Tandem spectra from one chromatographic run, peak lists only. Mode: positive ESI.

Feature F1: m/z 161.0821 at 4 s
161.082 100
120.056 77
93.045 62
68.050 35
121.064 26
64.057 21
95.061 20
96.045 18
119.060 18
134.072 16
54.034 12
69.045 11
111.056 9
79.029 8
107.061 8
64.053 5
108.056 5
92.050 4
67.030 4
136.050 3
94.053 3
66.034 3
94.041 2

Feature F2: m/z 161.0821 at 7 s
161.082 100
120.056 78
93.045 74
68.050 33
96.045 24
95.061 23
119.061 21
121.064 21
134.071 18
79.030 15
54.035 15
111.056 10
92.050 9
69.045 5
108.056 5
107.061 5
67.030 4
139.125 3
110.061 3
66.034 3
105.045 3

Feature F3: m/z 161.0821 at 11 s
161.082 100
120.056 90
93.045 73
68.050 33
95.061 30
121.064 28
119.061 21
134.071 21
96.045 20
79.030 16
54.035 13
92.050 7
107.060 6
111.056 5
67.030 4
133.101 4
108.056 3
55.010 3
64.996 3

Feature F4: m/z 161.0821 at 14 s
161.082 100
120.056 97
93.045 60
68.050 35
121.064 27
95.061 24
96.045 22
134.071 20
119.060 19
79.030 16
92.050 12
111.056 12
54.034 10
69.045 8
107.061 7
80.050 5
136.050 4
108.056 4
67.030 4
94.053 3

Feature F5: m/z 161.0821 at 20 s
161.082 100
120.056 92
93.045 66
68.050 41
121.064 30
119.061 27
96.045 24
134.071 21
95.061 17
54.034 14
79.030 10
111.056 10
67.030 6
69.045 5
92.050 4
66.034 4
108.056 4
94.040 4
80.050 4
105.045 4
107.061 3
136.050 3

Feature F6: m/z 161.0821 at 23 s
161.082 100
120.056 81
93.045 71
68.050 35
121.064 30
96.045 24
95.061 18
134.071 18
119.061 17
54.035 14
79.030 13
67.030 10
69.045 9
92.050 9
108.056 9
111.056 4
94.053 4
134.062 3
136.051 3

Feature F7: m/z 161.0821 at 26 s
161.082 100
120.056 76
93.045 62
68.050 31
121.064 29
96.045 28
119.060 19
95.061 18
54.034 17
134.071 16
79.030 11
64.901 6
111.055 6
67.030 6
108.056 5
69.045 5
64.898 5
92.050 5
66.034 5
136.051 4
94.040 4
52.933 3

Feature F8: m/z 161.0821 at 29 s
161.082 100
120.056 89
93.045 64
68.050 38
121.064 25
96.045 24
134.071 19
119.061 18
95.061 17
54.035 14
79.029 12
111.055 9
92.050 9
67.030 7
69.045 4
107.060 4
94.040 4
66.034 4
105.045 3
136.050 3
108.056 3
110.061 3
94.053 3

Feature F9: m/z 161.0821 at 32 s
161.082 100
120.056 88
93.045 74
68.050 40
121.064 24
95.061 23
96.045 21
119.060 20
134.071 19
54.034 15
79.029 14
92.050 11
69.045 11
107.061 9
108.056 5
111.055 4
67.030 4
94.053 4
136.050 4
66.035 3
80.050 3
65.899 3

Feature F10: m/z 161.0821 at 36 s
161.082 100
120.056 80
93.045 65
68.050 32
64.063 31
96.045 29
121.064 24
95.061 21
134.072 21
119.060 18
79.030 17
54.034 11
111.055 10
92.050 6
64.067 5
108.056 5
105.044 4
69.045 4
110.060 3
67.030 3
146.059 3
80.050 3
136.051 3
94.040 3
57.046 3
134.080 3
114.946 2

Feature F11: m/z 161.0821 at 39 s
161.082 100
93.045 72
120.056 71
68.050 38
121.064 27
119.061 26
95.061 24
96.045 19
134.071 15
54.034 13
92.050 13
79.030 6
69.045 6
67.030 5
108.056 4
136.050 4
78.034 3
94.041 3
111.055 3
105.110 3
156.020 3

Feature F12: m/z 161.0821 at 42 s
161.082 100
120.056 95
93.045 75
68.050 37
121.064 25
95.061 23
96.045 22
134.071 19
119.061 19
79.030 17
54.035 15
67.030 13
92.050 13
108.056 10
111.056 9
69.045 8
107.061 4
66.034 3
105.045 3

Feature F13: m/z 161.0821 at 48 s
161.082 100
120.056 87
93.045 69
68.050 39
121.064 29
119.061 23
95.061 21
96.045 20
134.071 18
92.050 13
54.035 13
79.030 10
108.056 8
67.030 7
111.056 7
107.061 7
69.045 6
105.045 5
66.034 5
94.053 4
144.055 4
94.040 4

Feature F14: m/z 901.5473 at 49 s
545.216 100
573.211 28
499.211 25
529.222 24
517.222 23
546.220 18
605.237 12
555.200 8
518.227 6
574.214 5
527.206 5
535.233 5
530.225 5
563.226 5
500.210 4
473.192 4
69.070 4
501.233 4
562.216 3

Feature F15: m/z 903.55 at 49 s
546.221 100
545.218 54
547.224 29
574.216 27
500.217 26
530.226 25
518.226 21
499.212 18
529.222 16
517.222 14
573.212 14
606.241 11
531.233 9
501.229 8
575.218 8
556.205 8
519.231 8
69.070 7
528.211 6
536.237 6
605.240 6
564.231 5
502.240 5
474.195 5
563.225 5
607.244 4
535.234 4
555.202 4

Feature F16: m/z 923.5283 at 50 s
551.205 100
595.194 20
552.208 17
645.232 8
569.216 6
601.242 6
585.209 6
586.217 5
627.222 4
596.197 3
523.214 3

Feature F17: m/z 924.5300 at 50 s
551.205 100
552.208 59
595.197 17
596.199 11
645.234 6
586.218 6
569.213 5
553.211 5
570.217 5
601.241 5
646.233 5
585.209 4
602.244 4
523.210 4

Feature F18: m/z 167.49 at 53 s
134.920 100
79.022 57
78.014 31
152.930 29
157.011 24
61.011 21
150.951 20
90.948 18
116.909 18
62.991 18
134.956 12
71.930 11
72.938 9
114.986 9
62.019 8
123.992 7
89.940 6
115.984 6
124.989 6
143.967 5
102.948 5
144.988 4
139.000 4
141.016 4
149.943 4
152.966 4
81.018 3
117.960 3

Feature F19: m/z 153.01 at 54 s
123.008 100
109.011 58
79.022 45
101.014 33
61.011 23
63.007 19
141.016 17
122.942 16
118.016 13
72.938 13
148.977 11
111.969 11
114.003 10
130.966 9
137.929 9
90.948 9
150.951 8
71.930 8
134.956 6
70.942 6
132.013 6
110.019 6
111.044 5
125.059 4
139.000 4
63.998 4
104.931 4
140.947 4

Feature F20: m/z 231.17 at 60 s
114.092 100
131.118 19
85.980 15
213.160 12
214.144 5
55.055 5
101.060 4
115.095 3

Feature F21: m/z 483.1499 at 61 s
153.054 100
139.039 63
85.029 6
163.038 6
195.066 5
183.065 4
67.887 3

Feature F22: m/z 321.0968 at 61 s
153.054 100
139.039 55
163.039 16
209.081 10
183.065 7
135.044 7
133.028 4
154.058 4
195.065 3

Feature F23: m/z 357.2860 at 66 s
227.175 100
114.091 90
244.202 51
357.286 42
340.259 33
131.118 32
209.165 22
96.081 15
339.275 11
322.249 10
226.191 8
113.108 6
228.179 4
341.262 4
69.070 3

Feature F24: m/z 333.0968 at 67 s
151.039 100
153.055 67
163.039 26
135.044 18
195.066 8
203.070 8
183.065 7
193.049 6
123.044 6
139.039 4
175.039 4
209.081 3
165.054 3
185.060 3
177.055 3
152.042 3

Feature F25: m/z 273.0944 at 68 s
273.094 100
151.959 76
195.949 68
133.948 55
105.917 42
135.927 42
117.917 35
118.925 32
61.011 28
90.948 27
62.019 21
79.022 21
165.938 18
72.938 16
102.948 12
55.935 11
213.960 11
153.938 9
71.930 6
87.907 6
123.928 5
196.920 4
136.936 4
213.924 4
83.049 4
230.908 4
186.936 3
197.910 3

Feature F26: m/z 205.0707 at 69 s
85.029 100
69.034 75
81.034 54
97.029 44
127.039 37
109.029 33
79.022 20
99.044 15
61.029 13
61.011 11
57.034 11
144.959 9
189.938 8
73.029 8
71.050 8
53.039 6
134.956 6
55.019 5
150.951 5
103.039 5
84.960 5
98.976 5
162.969 4
176.990 4
145.050 4
116.986 3
101.024 3

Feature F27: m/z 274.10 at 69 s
151.959 100
195.949 82
133.948 64
105.917 63
90.948 45
62.019 39
135.928 38
118.925 34
61.011 34
274.098 33
117.917 30
165.938 25
79.022 24
136.936 20
153.938 20
72.938 19
213.959 17
55.935 17
71.930 15
123.928 10
87.907 10
240.892 9
102.948 9
108.959 8
183.949 7
186.935 7
153.054 4
197.910 3

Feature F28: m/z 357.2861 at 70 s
227.175 100
114.092 92
244.202 55
357.286 49
340.259 33
131.118 30
209.165 26
96.081 15
322.249 12
339.276 12
226.191 8
113.108 5
228.179 4
341.262 3

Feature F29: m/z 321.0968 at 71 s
153.054 100
139.039 50
163.039 14
135.044 10
209.081 8
154.058 4

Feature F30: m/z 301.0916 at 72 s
151.039 100
181.049 92
139.039 67
205.050 48
62.019 37
163.039 35
177.054 33
247.060 18
135.044 15
217.049 15
97.029 13
201.054 13
140.070 13
85.029 12
182.081 9
235.060 7
223.944 7
191.070 7
121.028 6
149.060 6
161.943 6
229.050 6
152.043 5
151.959 5
55.018 5
193.050 5
112.076 5
189.055 5

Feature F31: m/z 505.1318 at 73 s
323.074 100
505.132 37
233.042 21
305.063 16
203.032 12
143.031 11
287.052 10
415.099 8
324.077 8
385.088 7

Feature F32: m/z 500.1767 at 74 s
153.054 100
139.039 23
205.049 22
331.100 17
163.039 16
181.050 14
151.039 8
235.059 7
195.065 7
315.086 5
121.029 5
265.071 4
247.060 4
174.065 4
332.107 3
183.065 3
140.043 3
202.071 3
61.961 3
62.033 3

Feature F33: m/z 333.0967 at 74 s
151.039 100
153.054 52
163.039 17
135.044 12
183.065 7
203.070 7
133.028 7
195.065 7
193.050 5
123.044 5
152.042 5
175.039 4
139.039 4
165.055 4
209.080 4
177.054 3
185.060 3
273.075 3

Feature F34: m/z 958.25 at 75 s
153.054 100
299.055 27
313.070 16
139.039 14
437.087 13
257.044 13
409.092 12
361.034 12
393.059 11
245.044 11
154.058 11
193.049 10
557.107 10
391.081 8
269.044 7
311.055 7
177.054 6
300.057 6
419.075 6
233.045 5
394.065 5
377.065 5
438.090 5
259.060 5
163.039 5
558.108 5
323.055 5
279.049 5

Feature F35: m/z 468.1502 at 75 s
186.076 100
121.029 14
123.044 12
151.039 10
64.066 6
187.080 5
150.055 4
228.087 4

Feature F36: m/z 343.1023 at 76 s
181.049 100
81.034 13
163.039 12
140.047 10
151.039 8
155.070 8
85.029 6
140.034 5
205.049 5
69.034 3

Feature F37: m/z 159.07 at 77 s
128.951 100
55.935 80
135.945 45
146.961 31
57.034 23
125.003 22
153.956 21
90.948 20
106.992 17
107.951 15
88.969 14
72.938 14
114.972 11
125.961 11
132.958 10
97.008 10
113.964 9
150.969 7
89.940 6
73.946 6
117.935 6
70.958 6
117.960 5
139.018 5
78.997 4
105.935 4
61.029 3
108.958 3

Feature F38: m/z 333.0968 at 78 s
151.039 100
153.054 42
163.039 14
135.044 12
195.065 7
203.070 7
133.028 6
183.065 5
193.049 5
123.044 5
152.043 4

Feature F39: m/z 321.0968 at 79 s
153.054 100
139.039 50
163.039 13
209.081 9
135.044 8
183.065 5
133.028 5
154.058 4
195.065 3

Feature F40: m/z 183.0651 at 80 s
133.028 100
123.044 31
151.039 16
105.034 14
95.049 14
137.059 9
183.065 5
165.054 5
134.032 4
67.055 4

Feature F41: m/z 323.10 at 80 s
153.054 100
154.058 95
139.039 57
140.042 42
155.059 14
164.042 13
163.039 12
210.084 10
135.044 8
136.047 8
141.043 6
184.069 5
209.081 4
133.028 4
134.032 4
183.065 3

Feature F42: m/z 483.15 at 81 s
153.055 100
163.039 49
205.050 21
181.050 16
247.060 12
151.039 11
139.039 11
195.065 10
235.060 9
315.086 6
103.039 6
177.055 6
154.058 5
135.044 5
333.096 4
217.050 4
209.081 4
85.029 4
175.039 3
97.029 3
265.071 3
183.065 3

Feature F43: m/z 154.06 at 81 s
138.031 100
154.058 68
110.036 31
113.964 12
139.034 12
72.938 7
79.055 5
123.044 4
131.974 3

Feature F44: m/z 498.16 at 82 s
186.076 100
151.039 29
123.044 15
238.963 13
330.989 10
358.985 10
212.984 9
256.974 8
187.079 5
228.087 5
133.028 4
150.055 4
298.967 4
168.065 3

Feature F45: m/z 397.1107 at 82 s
192.039 100
193.045 23
397.111 22
366.092 7
227.053 7
273.029 6
255.019 5
177.016 5
367.098 4
283.014 4

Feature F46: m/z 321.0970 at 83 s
153.054 100
139.039 49
163.039 13
209.081 8
135.044 8
183.065 5
154.058 4
133.028 4

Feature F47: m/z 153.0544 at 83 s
153.054 100
138.031 20
110.036 5
143.034 3
107.050 3
135.044 2
123.008 2
79.055 2
125.023 2
111.045 2
125.060 2
109.011 1
93.034 1
107.086 1
107.013 1
130.966 1
135.081 1
111.968 1
148.977 1
61.011 1
63.007 1
79.022 1
72.938 1
97.065 1
93.070 1
122.941 1
95.049 1
83.050 1

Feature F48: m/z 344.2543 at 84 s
114.091 100
227.175 32
131.118 20
326.244 15
228.159 12
244.202 11
327.226 11
96.081 6
89.060 5
214.143 3

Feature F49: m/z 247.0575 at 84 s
186.928 100
168.917 46
247.058 42
185.964 38
167.954 20
134.920 9
114.091 6
186.966 6
201.055 5
149.944 5
79.022 4
50.960 4
169.948 4
184.133 4
153.893 4

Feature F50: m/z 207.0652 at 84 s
179.070 100
207.065 47
164.046 19
180.074 8
151.075 7
165.055 5
184.969 4
161.060 4

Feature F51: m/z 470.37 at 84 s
114.092 100
227.175 91
470.370 50
357.286 49
209.165 46
244.202 45
340.259 42
322.249 35
453.343 25
96.081 22
131.118 21
226.191 20
452.359 18
339.275 15
228.159 11
113.107 7
358.288 7
247.058 7
228.179 6
435.333 6
454.348 5
341.260 4
323.255 4
245.206 4
210.149 4
69.070 4
288.087 3
115.095 3

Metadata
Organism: Euphorbiaceae
Acquired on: Q-Exactive Plus
Preparation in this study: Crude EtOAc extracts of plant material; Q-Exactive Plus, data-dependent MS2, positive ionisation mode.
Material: plant crude extract
Method: Q-Exactive Plus, ddMS2, positive mode
Extract: ethyl acetate
Setting: New Caledonia
Dataset: New Caledonian Euphorbiaceae part1
Accession: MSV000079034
